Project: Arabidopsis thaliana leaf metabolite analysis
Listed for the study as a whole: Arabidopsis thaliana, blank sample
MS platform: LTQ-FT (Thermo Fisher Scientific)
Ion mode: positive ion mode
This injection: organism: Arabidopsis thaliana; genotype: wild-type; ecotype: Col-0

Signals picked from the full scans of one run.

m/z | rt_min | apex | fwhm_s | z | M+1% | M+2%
808.407 | 3.31 | 1.5e4 | 6 | - | - | -
830.393 | 3.33 | 1.4e4 | 69 | - | - | -
309.004 | 3.33 | 1.1e4 | 16 | - | - | -
811.389 | 3.35 | 6.7e3 | 10 | - | - | -
609.247 | 3.35 | 6.6e3 | 8 | - | - | -
553.931 | 3.38 | 1.6e4 | 26 | - | - | -
810.889 | 3.38 | 1.4e4 | 11 | - | - | -
570.325 | 3.39 | 2.2e4 | 12 | - | - | -
1120.672 | 3.39 | 1.5e4 | 12 | - | - | -
1185.648 | 3.41 | 1.0e4 | 12 | 1 | 100 | -
810.368 | 3.41 | 6.0e3 | 6 | - | - | -
1103.652 | 3.41 | 5.2e3 | 14 | - | - | -
267.951 | 3.44 | 2.0e4 | 7 | - | - | -
570.827 | 3.44 | 8.9e3 | 14 | - | - | -
1101.595 | 3.50 | 1.0e4 | 13 | - | - | -
1126.687 | 3.51 | 9.8e3 | 17 | - | - | -
307.996 | 3.51 | 7.8e3 | 24 | - | - | -
810.312 | 3.51 | 5.7e3 | 7 | - | - | -
808.407 | 3.53 | 1.7e4 | 14 | - | - | -
609.265 | 3.58 | 3.2e4 | 18 | - | - | -
267.951 | 3.58 | 2.4e4 | 10 | - | - | -
265.954 | 3.58 | 2.2e4 | 9 | - | - | -
269.948 | 3.58 | 8.1e3 | 7 | - | - | -
830.393 | 3.61 | 1.2e4 | 18 | - | - | -
570.325 | 3.62 | 2.1e4 | 9 | - | - | -
235.181 | 3.62 | 6.7e3 | 12 | - | - | -
809.411 | 3.62 | 6.1e3 | 7 | - | - | -
609.313 | 3.62 | 4.9e3 | 9 | - | - | -
1124.629 | 3.62 | 4.3e3 | 9 | - | - | -
811.378 | 3.62 | 3.2e3 | 9 | - | - | -
1185.649 | 3.64 | 1.5e4 | 7 | - | - | -
609.345 | 3.64 | 8.8e3 | 7 | - | - | -
953.434 | 3.65 | 8.7e3 | 7 | - | - | -
819.417 | 3.67 | 9.0e3 | 18 | - | - | -
1361.766 | 3.70 | 7.7e3 | 6 | - | - | -
610.268 | 3.71 | 1.1e4 | 16 | - | - | -
309.993 | 3.71 | 5.7e3 | 29 | - | - | -
810.468 | 3.71 | 5.4e3 | 14 | - | - | -
609.249 | 3.73 | 6.5e3 | 20 | - | - | -
1118.723 | 3.75 | 1.2e4 | 18 | - | - | -
1103.652 | 3.75 | 9.1e3 | 11 | - | - | -
1103.200 | 3.75 | 7.2e3 | 5 | - | - | -
810.867 | 3.75 | 6.0e3 | 10 | - | - | -
1140.601 | 3.75 | 3.9e3 | 7 | - | - | -
265.954 | 3.76 | 2.4e4 | 15 | - | - | -
680.349 | 3.76 | 7.6e3 | 11 | - | - | -
818.984 | 3.76 | 4.4e3 | 7 | - | - | -
810.889 | 3.77 | 2.5e4 | 32 | - | - | -
570.828 | 3.77 | 1.2e4 | 12 | - | - | -
811.391 | 3.77 | 1.0e4 | 30 | - | - | -
626.345 | 3.77 | 9.0e3 | 18 | - | - | -
647.238 | 3.77 | 8.6e3 | 11 | - | - | -
1255.511 | 3.79 | 1.2e4 | 15 | - | - | -
269.948 | 3.79 | 8.8e3 | 20 | - | - | -
625.277 | 3.81 | 1.1e4 | 19 | - | - | -
553.274 | 3.84 | 7.1e3 | 7 | - | - | -
608.268 | 3.87 | 1.9e4 | 74 | - | - | -
570.326 | 3.89 | 2.2e4 | 21 | - | - | -
1121.672 | 3.89 | 1.5e4 | 11 | - | - | -
235.181 | 3.89 | 9.3e3 | 23 | - | - | -
1123.627 | 3.89 | 7.1e3 | 26 | - | - | -
1139.597 | 3.93 | 7.0e3 | 14 | - | - | -
553.931 | 4.00 | 1.7e4 | 36 | - | - | -
830.394 | 4.00 | 1.3e4 | 34 | - | - | -
1103.649 | 4.02 | 8.2e3 | 9 | - | - | -
1361.265 | 4.02 | 7.5e3 | 9 | - | - | -
267.951 | 4.04 | 2.0e4 | 9 | - | - | -
1255.515 | 4.04 | 6.6e3 | 9 | - | - | -
612.291 | 4.04 | 5.6e3 | 8 | - | - | -
553.597 | 4.07 | 3.8e4 | 10 | - | - | -
626.346 | 4.07 | 7.9e3 | 13 | - | - | -
611.288 | 4.09 | 3.9e4 | 20 | - | - | -
265.954 | 4.09 | 2.2e4 | 8 | - | - | -
311.995 | 4.13 | 3.0e4 | 13 | - | - | -
267.951 | 4.13 | 2.3e4 | 12 | - | - | -
1139.597 | 4.16 | 1.1e4 | 34 | 1 | 76 | -
1103.654 | 4.16 | 7.1e3 | 7 | - | - | -
810.875 | 4.16 | 5.0e3 | 7 | - | - | -
1118.724 | 4.17 | 1.2e4 | 15 | - | - | -
1101.793 | 4.19 | 3.8e3 | 9 | - | - | -
1142.662 | 4.23 | 1.4e4 | 11 | - | - | -
1001.891 | 4.25 | 1.4e4 | 5 | 2 | 94 | -
1124.628 | 4.25 | 7.5e3 | 8 | - | - | -
647.237 | 4.26 | 9.1e3 | 5 | - | - | -
953.425 | 4.29 | 3.4e4 | 8 | - | - | -
1121.170 | 4.29 | 2.2e4 | 11 | 2 | 99 | -
1123.624 | 4.29 | 1.8e4 | 7 | - | - | -
609.312 | 4.29 | 1.3e4 | 8 | - | - | -
1118.722 | 4.36 | 1.6e4 | 6 | - | - | -
1126.687 | 4.36 | 1.1e4 | 5 | - | - | -
607.277 | 4.37 | 6.3e3 | 4 | - | - | -
309.998 | 4.40 | 4.6e4 | 7 | - | - | -
265.954 | 4.42 | 2.0e4 | 4 | - | - | -
309.993 | 4.48 | 6.2e3 | 15 | - | - | -
307.996 | 4.48 | 5.5e3 | 18 | - | - | -
808.406 | 4.52 | 1.7e4 | 22 | - | - | -
811.390 | 4.52 | 8.2e3 | 36 | - | - | -
1103.649 | 4.52 | 7.4e3 | 10 | - | - | -
1121.173 | 4.54 | 1.1e4 | 9 | - | - | -
309.004 | 4.54 | 1.0e4 | 11 | - | - | -
